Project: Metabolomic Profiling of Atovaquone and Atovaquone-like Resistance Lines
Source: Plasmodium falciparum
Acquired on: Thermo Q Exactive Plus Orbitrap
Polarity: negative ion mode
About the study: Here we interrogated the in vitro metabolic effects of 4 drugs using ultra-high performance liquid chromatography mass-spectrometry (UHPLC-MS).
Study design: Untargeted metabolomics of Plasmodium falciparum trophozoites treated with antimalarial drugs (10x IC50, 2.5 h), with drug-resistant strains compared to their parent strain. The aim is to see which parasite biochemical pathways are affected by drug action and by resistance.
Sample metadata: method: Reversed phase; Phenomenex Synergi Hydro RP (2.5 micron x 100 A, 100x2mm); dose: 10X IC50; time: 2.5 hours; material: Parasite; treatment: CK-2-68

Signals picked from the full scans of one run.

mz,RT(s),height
323.029,619,1.6e6
214.181,622,1.5e7
296.185,622,1.6e6
362.051,637,2.9e6
347.040,638,8.3e6
117.056,647,1.4e6
116.929,650,1.9e6
171.066,650,8.2e5
130.944,652,1.2e6
317.058,653,1.4e7
261.038,653,6.1e6
483.185,653,4.7e6
259.023,653,2.0e6
339.040,653,1.4e6
248.033,653,1.4e6
158.025,653,1.3e6
115.921,653,1.3e6
217.003,655,1.3e7
299.006,655,1.6e6
234.976,655,1.5e6
202.988,655,1.2e6
372.171,657,8.0e5
214.988,659,8.4e5
117.019,660,2.3e7
199.023,660,1.2e6
346.056,666,7.0e6
214.182,669,1.2e7
296.185,670,1.1e6
129.056,671,1.1e6
372.142,674,1.1e6
122.025,674,1.0e6
159.066,677,1.3e6
233.103,689,9.2e5
245.034,692,1.6e6
488.237,696,1.6e6
121.030,698,1.8e6
169.048,707,4.6e6
197.080,707,9.4e5
131.035,713,7.6e5
218.140,713,5.1e6
158.119,713,8.7e5
246.171,714,1.2e6
172.098,714,8.8e5
261.073,714,8.0e5
332.147,716,1.1e6
474.236,716,7.7e5
275.089,719,1.2e6
177.040,722,2.7e6
157.025,722,8.9e5
352.077,723,8.2e5
175.036,723,2.7e8
132.030,723,5.8e7
351.080,723,5.3e7
158.009,723,2.8e6
176.033,724,1.2e6
114.020,726,1.3e6
274.961,726,2.1e6
175.060,726,8.0e5
373.061,729,3.7e6
257.039,731,2.2e6
138.056,735,5.5e6
182.046,735,1.1e6
172.098,735,1.0e6
158.119,735,7.6e5
247.057,736,3.0e6
200.166,736,8.8e5
115.004,741,1.4e7
275.022,741,1.6e6
133.014,741,9.8e7
215.017,741,1.7e6
289.018,741,1.2e6
147.030,746,1.3e6
145.051,747,1.3e6
187.061,749,8.8e5
141.017,752,9.0e6
169.048,753,3.1e6
233.103,756,1.0e6
528.268,756,3.3e6
217.003,759,3.4e6
245.034,759,9.3e5
261.073,763,1.5e7
275.089,764,2.9e6
188.056,765,2.5e6
245.078,765,2.1e6
117.056,765,1.0e6
231.062,765,2.4e6
214.181,768,9.7e6
145.087,768,5.3e6
258.208,768,1.1e6
112.986,768,1.3e6
306.067,771,7.9e5
611.145,772,3.9e7
145.014,772,1.0e7
305.069,772,9.7e6
232.046,774,1.2e6
218.067,775,1.2e6
259.130,776,3.7e6
633.127,776,1.3e6
245.078,776,9.7e5
129.019,777,2.6e6
554.124,777,1.2e6
338.067,781,2.1e6
354.062,783,1.9e6
145.051,783,1.1e6
191.093,783,3.4e6
228.197,783,3.2e6
161.082,783,1.2e6
190.054,786,1.8e6
169.048,790,2.9e6
245.034,790,8.7e5
382.101,791,8.8e5
402.011,795,8.3e5
143.071,795,9.6e5
115.004,799,2.9e6
231.015,799,8.9e5
275.017,800,5.8e6
230.176,801,1.0e6
271.119,802,8.7e5
246.062,803,7.3e6
604.070,803,1.8e6
191.020,804,2.4e6
131.071,804,1.5e6
565.048,804,1.5e7
399.010,804,1.0e6
606.075,807,7.3e6
297.134,807,2.7e6
357.156,807,1.6e6
274.981,807,1.0e6
184.986,807,1.8e7
338.989,807,1.1e7
370.979,807,2.7e6
369.000,807,1.9e6
290.968,810,8.1e5
742.069,812,1.1e7
232.046,812,3.8e6
201.077,814,9.1e5
168.991,815,1.1e6
320.978,815,7.9e5
115.040,816,1.2e6
663.087,816,9.0e5
442.017,818,2.8e6
402.995,818,1.5e6
298.070,818,1.0e7
246.062,819,1.9e7
396.037,820,1.6e6
344.029,820,1.3e6
194.927,822,8.8e6
196.923,822,8.0e5
173.082,822,6.1e6
216.909,822,1.2e6
381.072,822,7.8e5
264.942,823,3.3e6
166.975,824,3.0e6
214.181,826,1.2e7
111.082,826,1.3e6
154.966,826,1.0e6
155.071,827,7.1e6
171.066,827,8.0e5
158.119,829,8.6e5
304.079,830,1.2e6
175.097,831,8.2e6
161.082,831,1.4e6
145.087,835,3.1e7
276.988,835,1.1e7
426.023,836,2.9e7
853.053,836,1.2e6
146.090,837,2.5e6
448.004,837,8.8e5
227.090,838,1.1e6
143.035,839,9.7e6
303.084,840,1.2e6
422.088,844,2.2e6
305.045,845,4.2e6
286.239,849,7.0e6
127.077,854,1.1e6
111.082,855,1.2e6
172.098,855,8.6e5
341.039,856,7.8e5
305.045,863,8.9e6
443.229,863,7.6e5
357.156,864,3.1e7
297.134,864,1.6e7
343.140,864,2.1e6
121.030,864,1.6e6
385.187,864,1.4e6
208.134,865,1.6e6
320.062,867,6.7e6
129.056,867,8.2e5
302.052,869,8.6e5
203.110,869,1.2e6
205.105,870,1.4e6
159.103,871,1.6e8
319.213,871,1.1e7
241.106,871,3.9e6
341.195,871,3.3e6
327.199,871,1.6e6
157.087,873,6.1e6
457.245,873,1.4e7
358.159,874,7.0e6
165.019,874,4.8e6
